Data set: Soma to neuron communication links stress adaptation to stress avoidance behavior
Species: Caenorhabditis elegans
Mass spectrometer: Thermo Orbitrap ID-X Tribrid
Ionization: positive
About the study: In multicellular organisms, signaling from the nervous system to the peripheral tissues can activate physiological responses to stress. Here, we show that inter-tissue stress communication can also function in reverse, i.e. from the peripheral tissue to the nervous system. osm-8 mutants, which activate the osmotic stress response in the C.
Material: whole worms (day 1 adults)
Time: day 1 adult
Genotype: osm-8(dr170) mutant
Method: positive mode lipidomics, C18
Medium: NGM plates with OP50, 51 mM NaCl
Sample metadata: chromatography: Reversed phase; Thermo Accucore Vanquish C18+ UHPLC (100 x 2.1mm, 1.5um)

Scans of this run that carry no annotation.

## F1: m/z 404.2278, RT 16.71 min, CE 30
8 to 33%: 63.8910,66.9894,70.0826,116.8713,123.8359,223.9783,232.1961,362.8541 | over 33%: 88.1119

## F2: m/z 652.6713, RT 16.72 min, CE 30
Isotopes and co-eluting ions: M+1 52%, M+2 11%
up to 8%: 114.1307,322.0548 | over 33%: 88.1119

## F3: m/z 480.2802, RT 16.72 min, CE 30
8 to 33%: 160.9230,347.9254 | over 33%: 59.0601,88.1117,89.1157,431.4549

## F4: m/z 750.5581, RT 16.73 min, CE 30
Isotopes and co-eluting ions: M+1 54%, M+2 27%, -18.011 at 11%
up to 8%: 149.6982,165.4433,209.7714,645.6988 | over 33%: 88.1119

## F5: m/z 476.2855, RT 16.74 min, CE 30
8 to 33%: 99.0444,249.0953,467.7621 | over 33%: 59.0604,74.0965,88.1122,95.0860

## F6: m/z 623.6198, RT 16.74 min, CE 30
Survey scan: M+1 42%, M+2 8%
over 33%: 277.2753,325.2708,542.0351,589.5187

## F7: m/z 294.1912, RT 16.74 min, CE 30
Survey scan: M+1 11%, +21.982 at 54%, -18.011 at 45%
over 33%: 123.0804,123.4592,159.0067,239.6016,264.5275

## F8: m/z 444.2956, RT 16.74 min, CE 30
over 33%: 51.1520,88.1121,142.3532,205.7340

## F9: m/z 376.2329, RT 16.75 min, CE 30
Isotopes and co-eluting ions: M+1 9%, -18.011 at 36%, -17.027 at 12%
over 33%: 59.0605,81.0660,88.1122,200.1570

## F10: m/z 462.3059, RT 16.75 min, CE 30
8 to 33%: 59.0604,296.7980,381.2172 | over 33%: 88.1122,102.1278

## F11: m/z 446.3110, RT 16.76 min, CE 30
8 to 33%: 112.9943 | over 33%: 59.0603,88.1120,102.1275

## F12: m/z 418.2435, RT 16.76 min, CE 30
8 to 33%: 53.9055,54.0693,87.0438 | over 33%: 88.1121,102.1279

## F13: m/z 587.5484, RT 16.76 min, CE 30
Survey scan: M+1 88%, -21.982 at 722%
8 to 33%: 88.1120,125.8245,149.3200,150.6819 | over 33%: 587.5491

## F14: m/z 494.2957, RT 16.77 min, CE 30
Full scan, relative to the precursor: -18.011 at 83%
over 33%: 58.0089,59.0604,60.0091,88.1122,192.0497

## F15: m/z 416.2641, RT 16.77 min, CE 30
over 33%: 88.1117,102.1270,177.8611,227.9599,389.1600

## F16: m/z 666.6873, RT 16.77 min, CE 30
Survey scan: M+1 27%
over 33%: 102.1277,129.2384,597.1664

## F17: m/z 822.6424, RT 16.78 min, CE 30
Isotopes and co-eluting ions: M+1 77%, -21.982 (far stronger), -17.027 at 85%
up to 8%: 154.1485,185.0757,186.0772,243.8604,334.3099,434.9275 | 8 to 33%: 184.0729 | over 33%: 822.6436

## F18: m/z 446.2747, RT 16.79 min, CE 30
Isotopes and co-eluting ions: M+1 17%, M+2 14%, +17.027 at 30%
8 to 33%: 193.9469,371.3620,376.8626,400.8520,442.6813 | over 33%: 59.0601,88.1121,102.1275

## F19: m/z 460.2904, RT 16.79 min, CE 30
8 to 33%: 241.9578 | over 33%: 59.0606,88.1120,119.0853,159.0653,383.3156

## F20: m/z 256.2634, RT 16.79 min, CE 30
8 to 33%: 71.9832,94.8916,194.7769 | over 33%: 256.2639

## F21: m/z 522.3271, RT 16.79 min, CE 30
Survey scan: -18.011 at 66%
over 33%: 62.8843,88.1119,333.9602,335.0319,489.5294

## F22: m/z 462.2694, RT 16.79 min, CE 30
over 33%: 59.0602,60.3861,72.2490,88.1119,106.7881,158.4141,215.3705,254.4761,315.9940,332.4718,343.5642

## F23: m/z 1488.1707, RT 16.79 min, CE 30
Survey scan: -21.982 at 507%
up to 8%: 543.2147 | 8 to 33%: 164.0081,392.2945,592.5760,711.5327,754.5777,756.5800 | over 33%: 365.3055,591.5711,712.5325,755.5700

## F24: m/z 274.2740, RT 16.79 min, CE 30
8 to 33%: 113.0586,148.0236,211.1327 | over 33%: 274.2731

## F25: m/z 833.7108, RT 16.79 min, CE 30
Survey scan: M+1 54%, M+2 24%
up to 8%: 184.0741,399.9987 | over 33%: 102.1275,591.5705

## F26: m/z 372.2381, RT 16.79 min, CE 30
over 33%: 83.9119,84.0985,88.1120,152.8410

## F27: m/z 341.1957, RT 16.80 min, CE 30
over 33%: 70.5461,93.6961,105.0077,130.2284,188.3454,203.8826

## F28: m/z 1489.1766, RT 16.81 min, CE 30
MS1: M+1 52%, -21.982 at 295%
8 to 33%: 154.1851,164.0086,187.8583,350.3959,366.3098,392.2903,462.1861,712.5267,755.5768,963.0372 | over 33%: 365.3056,591.5732,592.5757

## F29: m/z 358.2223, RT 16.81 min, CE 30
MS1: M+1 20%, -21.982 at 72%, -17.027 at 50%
over 33%: 52.2978,59.0603,59.7311,64.8839,68.7159,69.3202,74.3430,88.1121,116.3349,142.6310,164.3532,167.2394,234.4510,266.5234

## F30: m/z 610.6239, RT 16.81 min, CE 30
over 33%: 68.4019,88.4101,149.4853,151.7909,236.2364,236.7511,310.3092

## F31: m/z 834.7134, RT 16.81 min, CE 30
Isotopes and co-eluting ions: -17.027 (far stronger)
8 to 33%: 184.0737,268.8328,398.8856,419.6765,592.5751,704.3022 | over 33%: 102.1275

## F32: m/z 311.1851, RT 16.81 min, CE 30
over 33%: 51.9679,53.9041,58.9039,69.0700,75.8764,83.0853,89.8627,92.9690,96.1348,102.0719,106.1017,112.0197,113.8746,114.1260,115.0910,127.1701,141.1562,142.0050,143.0590,146.1376,151.0195,153.8209,160.8432,208.0315,226.1666,230.7567,238.0959,242.9258,284.1807,300.0085,300.9103,305.1825

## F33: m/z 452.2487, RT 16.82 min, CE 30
over 33%: 89.0597,133.0856,208.2509,239.1500

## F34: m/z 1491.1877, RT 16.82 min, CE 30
8 to 33%: 184.0730,324.9274,592.5790,981.1232 | over 33%: 591.5690,619.5679

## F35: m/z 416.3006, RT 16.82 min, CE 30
over 33%: 59.0604,88.1119,89.9882,119.0862

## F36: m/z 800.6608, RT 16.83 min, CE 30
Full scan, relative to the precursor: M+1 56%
up to 8%: 86.0964,136.9153,184.0947,185.0773,236.2380,251.2585,370.3680,590.5891,602.4023,604.6016,620.5959,742.0267 | 8 to 33%: 238.2527,268.2628,602.5873 | over 33%: 184.0733,250.2527

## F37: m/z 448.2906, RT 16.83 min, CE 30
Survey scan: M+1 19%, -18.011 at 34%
8 to 33%: 341.2208,355.3866 | over 33%: 59.0604,88.1115

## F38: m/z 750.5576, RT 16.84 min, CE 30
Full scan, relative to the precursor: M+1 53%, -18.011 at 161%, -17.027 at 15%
up to 8%: 155.1452,346.2245,447.9284 | over 33%: 88.1119

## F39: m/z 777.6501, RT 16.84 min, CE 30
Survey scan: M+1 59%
over 33%: 167.9802,184.1999,402.8156,757.1769

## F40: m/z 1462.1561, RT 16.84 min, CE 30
8 to 33%: 154.0859,167.8622,298.9859,392.4514 | over 33%: 184.0732,339.2911,591.5717
